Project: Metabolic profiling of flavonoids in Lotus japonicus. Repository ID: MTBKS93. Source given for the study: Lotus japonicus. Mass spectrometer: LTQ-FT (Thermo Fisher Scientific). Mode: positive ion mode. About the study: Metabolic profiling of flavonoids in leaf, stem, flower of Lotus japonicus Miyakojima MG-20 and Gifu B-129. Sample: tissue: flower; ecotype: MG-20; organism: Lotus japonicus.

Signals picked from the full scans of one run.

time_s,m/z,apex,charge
3011,300.0857,7.1e4,-
3011,521.2369,4.3e4,-
3011,633.4384,2.8e4,-
3011,661.4697,2.4e4,-
3012,309.9990,7.3e4,-
3012,565.4711,4.4e4,1
3012,507.4285,3.6e4,-
3012,711.5670,3.3e4,-
3012,609.4977,2.7e4,-
3013,311.9963,2.5e4,-
3014,308.0022,1.0e5,-
3014,610.2880,1.0e5,-
3014,271.1892,9.7e4,-
3014,282.0962,4.5e4,-
3014,1123.6894,3.9e4,1
3014,279.1563,3.7e4,-
3014,261.1174,2.6e4,-
3015,284.1118,1.4e5,1
3015,310.0002,9.2e4,-
3015,523.2528,7.5e4,-
3015,334.1878,5.8e4,-
3015,279.1571,4.3e4,-
3018,260.1138,1.6e5,-
3018,308.0018,8.5e4,-
3018,300.0854,6.2e4,-
3018,1124.6871,2.6e4,-
3020,380.0412,1.2e5,-
3021,271.1892,7.4e4,-
3022,260.1139,1.5e5,-
3022,308.0038,1.1e5,-
3022,379.0410,5.3e4,-
3024,334.1875,8.2e4,-
3055,810.4181,6.0e4,2
3055,308.0018,3.5e4,-
3055,309.9988,3.3e4,-
3061,309.9985,4.2e4,-
3066,378.0364,1.1e5,1
3066,308.0017,8.9e4,1
3066,260.1140,5.8e4,-
3066,311.9959,2.8e4,-
